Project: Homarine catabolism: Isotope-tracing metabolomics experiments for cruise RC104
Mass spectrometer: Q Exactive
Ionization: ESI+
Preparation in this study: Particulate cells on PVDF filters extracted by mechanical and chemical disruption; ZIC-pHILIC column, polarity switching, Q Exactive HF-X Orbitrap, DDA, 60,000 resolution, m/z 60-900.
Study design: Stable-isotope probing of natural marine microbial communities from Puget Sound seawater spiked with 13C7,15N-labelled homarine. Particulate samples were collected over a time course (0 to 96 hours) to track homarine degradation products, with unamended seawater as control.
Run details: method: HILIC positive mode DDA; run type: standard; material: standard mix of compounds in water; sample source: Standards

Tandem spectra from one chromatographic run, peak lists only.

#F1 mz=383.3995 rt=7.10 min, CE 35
[71.9985,19]|[113.9498,20]|[146.1027,19]|[193.1333,100]|[234.0782,25]|[235.0798,19]|[313.1764,26]|[327.7283,18]|[340.2708,18]|[361.3441,19]

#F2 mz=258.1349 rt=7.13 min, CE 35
[105.0703,98]|[122.0966,100]|[137.0459,22]|[146.0964,2]

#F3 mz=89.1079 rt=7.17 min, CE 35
[55.0551,18]|[56.0597,2]|[71.0692,5]|[72.0452,11]|[72.0816,100]|[89.1077,2]

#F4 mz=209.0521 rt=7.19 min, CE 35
[121.9935,26]|[129.0168,18]|[140.0035,20]|[145.0098,100]|[163.0202,75]|[168.0256,35]|[192.1141,19]

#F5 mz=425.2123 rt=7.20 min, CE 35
[54.9849,44]|[62.9531,55]|[163.8214,61]|[301.9996,100]|[344.4133,54]|[382.1756,90]|[397.0104,61]

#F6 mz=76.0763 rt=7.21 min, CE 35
[58.0659,95]|[59.0738,100]|[76.0764,73]

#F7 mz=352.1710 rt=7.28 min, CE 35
[53.0787,5]|[59.0612,100]|[111.9296,5]|[154.1069,5]|[170.0429,4]|[187.1463,5]|[214.0723,5]|[226.9373,6]|[334.0310,9]|[335.2938,7]

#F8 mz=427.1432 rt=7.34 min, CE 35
[97.8839,5]|[188.0519,6]|[211.0677,8]|[226.0686,13]|[244.0800,7]|[277.0790,7]|[316.1001,100]|[324.3258,37]|[348.1424,6]|[383.1087,9]

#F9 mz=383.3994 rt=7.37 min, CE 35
[73.0297,18]|[86.9445,20]|[192.0612,20]|[193.1339,100]|[226.9182,25]|[268.1299,19]|[313.1758,31]|[358.2453,18]|[365.2065,28]

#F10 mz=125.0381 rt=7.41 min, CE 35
[62.9532,3]|[84.0118,9]|[84.0814,7]|[97.0767,5]|[100.0248,12]|[102.0224,100]|[118.0351,8]|[120.0143,9]|[120.0327,72]|[125.0380,18]

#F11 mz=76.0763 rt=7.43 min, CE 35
[58.0659,94]|[59.0737,100]|[76.0764,72]

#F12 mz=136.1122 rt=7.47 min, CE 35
[121.0888,2]|[136.1121,100]

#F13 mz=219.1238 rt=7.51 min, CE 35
[95.0498,100]|[105.0452,45]|[141.0003,89]

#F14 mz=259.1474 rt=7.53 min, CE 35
[57.0707,52]|[75.0044,41]|[133.1012,37]|[147.1169,48]|[212.0302,35]|[212.9764,69]|[217.1589,100]|[221.2543,90]|[221.2667,70]|[231.1755,67]

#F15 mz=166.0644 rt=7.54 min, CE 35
[100.0249,76]|[102.0224,64]|[118.0352,59]|[120.0144,33]|[120.0328,63]|[123.0406,15]|[125.0381,16]|[143.0303,100]|[143.0485,16]|[161.0409,33]

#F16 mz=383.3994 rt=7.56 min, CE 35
[53.0548,19]|[58.9738,18]|[175.9206,23]|[193.1337,100]|[222.0470,45]|[246.0295,23]|[378.3298,23]

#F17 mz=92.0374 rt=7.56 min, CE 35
[52.0190,100]|[65.0268,15]|[72.9910,7]|[92.0375,12]

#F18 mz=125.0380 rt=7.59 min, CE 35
[65.9052,2]|[84.0119,6]|[84.0813,6]|[97.0768,4]|[100.0248,9]|[102.0224,100]|[108.0811,2]|[118.0353,7]|[120.0328,72]|[125.0381,19]

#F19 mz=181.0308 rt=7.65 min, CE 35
[56.9656,6]|[116.9723,4]|[134.9990,64]|[139.0514,3]|[153.0095,100]|[158.0151,32]|[176.0255,51]|[181.0313,8]

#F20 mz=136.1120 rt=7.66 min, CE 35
[121.0889,2]|[136.1121,100]

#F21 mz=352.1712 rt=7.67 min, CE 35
[59.0612,100]|[78.9473,3]|[146.8735,3]|[176.8267,4]|[196.0206,5]|[224.0870,5]|[254.0112,4]|[267.9161,3]|[332.9481,4]

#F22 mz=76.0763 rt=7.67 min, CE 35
[58.0659,95]|[59.0737,100]|[76.0764,71]

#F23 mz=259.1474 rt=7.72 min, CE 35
[69.0128,28]|[100.9817,26]|[119.8977,29]|[133.1013,29]|[189.1630,46]|[212.9757,68]|[220.9326,100]|[222.9299,30]|[229.0782,29]|[235.9915,52]

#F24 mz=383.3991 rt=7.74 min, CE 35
[65.0975,29]|[81.0706,34]|[107.9581,27]|[178.9572,34]|[193.1338,100]|[296.9169,30]|[352.1283,28]|[365.2049,51]

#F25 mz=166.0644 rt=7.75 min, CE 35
[100.0248,89]|[102.0224,79]|[118.0352,62]|[120.0145,33]|[120.0327,68]|[123.0406,13]|[125.0382,16]|[143.0302,100]|[143.0484,19]|[161.0408,32]

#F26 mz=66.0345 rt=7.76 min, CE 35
[53.6583,3]|[54.0583,3]|[62.9523,3]|[66.0346,100]

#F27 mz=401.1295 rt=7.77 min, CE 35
[62.9660,2]|[70.8882,3]|[149.9253,3]|[174.0387,100]|[220.2643,11]|[290.0856,53]|[290.7449,3]|[364.8670,5]

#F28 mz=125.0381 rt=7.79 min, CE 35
[84.0119,8]|[84.0814,4]|[96.0813,2]|[97.0766,3]|[100.0248,13]|[102.0224,100]|[108.0811,4]|[118.0351,6]|[120.0327,71]|[125.0381,19]

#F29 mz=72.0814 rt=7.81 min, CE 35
[55.0551,13]|[56.0503,1]|[57.0581,4]|[72.0815,100]

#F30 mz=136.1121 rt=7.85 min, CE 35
[121.0889,2]|[136.1122,100]
